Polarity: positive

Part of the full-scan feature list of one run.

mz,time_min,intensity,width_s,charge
573.359,14.30,7.2e1,5,-
449.226,14.30,1.6e1,3,-
144.989,14.30,1.4e1,4,-
581.363,14.31,6.6e1,3,-
582.375,14.31,3.4e1,4,-
142.993,14.31,2.2e1,8,-
299.187,14.31,1.6e1,3,-
654.371,14.31,1.3e1,3,-
140.997,14.32,4.7e1,7,-
537.168,14.32,2.3e1,4,-
457.197,14.32,1.7e1,6,-
233.142,14.32,1.3e1,4,-
138.981,14.33,1.8e1,5,-
613.181,14.34,1.6e1,10,-
494.437,14.35,1.7e1,10,-
290.597,14.36,3.3e1,5,-
241.880,14.36,2.7e1,5,-
144.987,14.36,1.5e1,3,-
100.017,14.38,1.9e1,8,-
454.418,14.38,1.4e1,4,-
483.235,14.38,4.1e1,6,-
449.232,14.38,2.4e1,6,-
511.193,14.38,1.3e1,3,-
101.078,14.39,2.8e1,10,-
110.023,14.39,1.8e1,7,-
596.574,14.39,1.2e1,4,-
468.450,14.40,1.8e1,3,-
484.259,14.40,1.3e1,4,-
537.156,14.41,3.5e1,7,-
269.092,14.41,1.6e1,4,-
527.206,14.42,2.5e1,4,-
608.555,14.42,1.5e1,7,-
542.160,14.43,2.2e1,3,-
1023.367,14.43,1.4e1,4,-
141.001,14.43,3.5e1,8,-
338.324,14.44,1.6e1,6,-
552.509,14.45,1.6e1,7,-
313.895,14.45,1.4e1,4,-
483.241,14.46,5.2e1,4,-
245.870,14.46,2.2e1,6,-
284.906,14.46,2.1e1,5,-
269.088,14.46,1.7e1,3,-
540.506,14.46,1.6e1,7,-
142.994,14.46,1.5e1,4,-
452.370,14.47,2.6e1,6,-
965.473,14.48,3.9e1,7,-
223.985,14.48,2.5e1,7,-
965.452,14.49,4.9e1,6,-
352.309,14.49,4.2e1,4,-
271.591,14.49,2.1e1,5,-
369.164,14.49,2.0e1,5,-
538.155,14.49,1.9e1,3,-
580.537,14.49,1.7e1,3,-
966.471,14.50,2.9e1,6,-
1022.391,14.50,2.3e1,5,-
466.415,14.50,1.8e1,7,-
518.438,14.50,1.8e1,7,-
154.970,14.50,1.2e1,6,-
271.085,14.51,5.2e1,14,-
290.602,14.51,4.3e1,17,-
113.972,14.51,1.5e1,4,-
101.512,14.51,1.3e1,13,-
312.249,14.52,4.5e1,11,-
685.072,14.52,2.2e1,4,-
966.458,14.52,2.2e1,8,-
705.437,14.52,1.5e1,5,-
580.166,14.52,1.4e1,3,-
270.589,14.53,3.0e1,6,-
112.523,14.53,2.6e1,6,-
508.439,14.53,1.9e1,8,-
1023.366,14.54,2.0e1,6,-
144.981,14.54,1.8e1,5,-
478.407,14.54,1.4e1,5,-
502.200,14.54,1.2e1,4,-
483.246,14.54,4.9e1,10,-
758.457,14.54,2.6e1,6,-
578.146,14.54,2.3e1,4,-
100.019,14.54,2.2e1,11,-
542.165,14.55,3.6e1,5,-
142.991,14.55,1.8e1,3,-
520.458,14.55,1.7e1,4,-
608.578,14.55,1.5e1,3,-
576.503,14.55,1.3e1,6,-
492.418,14.55,1.3e1,4,-
223.985,14.56,3.5e1,3,-
764.405,14.56,2.9e1,3,-
245.874,14.56,1.8e1,4,-
165.990,14.56,1.7e1,5,-
606.555,14.56,1.4e1,4,-
302.970,14.57,4.0e1,5,-
182.966,14.57,3.9e1,6,-
1021.375,14.57,2.9e1,4,-
967.468,14.57,2.7e1,3,-
673.382,14.57,1.6e1,4,-
511.699,14.57,1.2e1,5,-
243.880,14.58,3.8e1,4,-
510.488,14.58,1.4e1,5,-
537.157,14.59,3.2e1,10,-
685.067,14.59,1.8e1,7,-
243.877,14.60,4.5e1,9,-
502.182,14.60,1.4e1,5,-
534.465,14.60,2.1e1,10,-
100.014,14.60,1.6e1,3,-
580.176,14.60,1.4e1,6,-
538.497,14.61,1.6e1,3,-
1024.371,14.61,1.3e1,4,-
257.263,14.62,6.3e1,4,-
578.154,14.62,2.9e1,4,-
1023.403,14.62,2.0e1,9,-
989.441,14.62,1.7e1,4,-
417.222,14.63,2.5e1,9,-
648.599,14.63,1.5e1,5,-
284.900,14.64,2.3e1,6,-
270.588,14.64,1.9e1,4,-
967.481,14.65,3.2e1,8,-
550.502,14.65,1.8e1,10,-
574.498,14.65,1.4e1,5,-
724.326,14.65,4.5e1,3,-
223.986,14.65,2.6e1,3,-
624.599,14.65,1.4e1,8,-
737.317,14.66,6.7e1,3,-
467.246,14.66,6.7e1,15,-
738.328,14.66,5.9e1,3,-
655.280,14.66,5.1e1,4,-
682.321,14.66,4.3e1,4,-
367.609,14.66,4.1e1,2,-
538.501,14.66,2.6e1,3,-
721.316,14.67,3.3e1,5,-
819.201,14.67,1.5e1,4,-
966.460,14.67,1.2e1,3,-
691.406,14.68,2.0e1,6,-
604.535,14.68,1.8e1,5,-
165.988,14.68,1.3e1,4,-
335.255,14.68,1.2e1,7,-
497.277,14.69,4.3e1,5,-
547.373,14.69,2.7e1,3,-
600.374,14.69,2.3e1,7,-
142.990,14.69,2.2e1,4,-
383.671,14.69,2.2e1,3,-
537.165,14.69,2.1e1,3,-
532.457,14.69,1.9e1,6,-
560.485,14.69,1.7e1,5,-
335.244,14.69,1.4e1,5,-
291.600,14.70,2.3e1,3,-
633.378,14.70,2.3e1,4,-
632.546,14.70,1.3e1,4,-
314.269,14.71,6.8e1,3,-
383.164,14.71,3.9e1,5,-
145.956,14.71,2.9e1,7,-
625.279,14.71,1.9e1,5,-
512.204,14.71,1.6e1,6,-
449.235,14.71,5.6e1,17,-
542.170,14.71,3.4e1,7,-
592.536,14.71,1.7e1,4,-
734.377,14.71,1.7e1,4,-
110.025,14.71,1.3e1,6,-
112.521,14.72,3.7e1,13,-
641.081,14.72,2.4e1,6,-
457.201,14.72,1.3e1,5,-
291.607,14.73,2.1e1,5,-
141.955,14.73,1.7e1,4,-
141.987,14.74,4.4e1,3,-
536.483,14.74,2.2e1,9,-
548.489,14.74,1.2e1,4,-
140.997,14.75,5.5e1,8,-
115.969,14.75,2.5e1,3,-
110.022,14.75,2.1e1,19,-
727.420,14.76,2.6e1,4,-
524.480,14.76,2.5e1,5,-
552.517,14.76,1.9e1,9,-
529.199,14.76,1.2e1,3,-
733.394,14.76,2.9e1,5,-
520.463,14.76,2.3e1,9,-
590.536,14.76,1.8e1,5,-
560.498,14.76,1.5e1,3,-
478.417,14.76,1.4e1,3,-
182.961,14.77,4.3e1,7,-
743.391,14.77,2.8e1,5,-
496.455,14.77,2.3e1,6,-
674.389,14.77,2.1e1,6,-
726.428,14.78,7.1e1,5,-
767.401,14.78,1.9e1,6,-
608.569,14.78,1.7e1,9,-
544.179,14.78,1.5e1,5,-
506.448,14.79,1.8e1,4,-
606.545,14.79,1.8e1,8,-
533.462,14.79,1.3e1,4,-
635.575,14.79,1.3e1,4,-
543.163,14.80,4.6e1,15,-
673.386,14.80,4.4e1,5,-
449.242,14.81,4.5e1,6,-
480.432,14.81,2.7e1,9,-
508.459,14.81,2.6e1,7,-
383.168,14.81,2.1e1,4,-
609.147,14.81,1.4e1,5,-
485.260,14.82,7.0e1,8,-
604.531,14.82,2.3e1,7,-
636.592,14.82,2.1e1,5,-
568.553,14.82,1.8e1,4,-
466.408,14.82,1.6e1,3,-
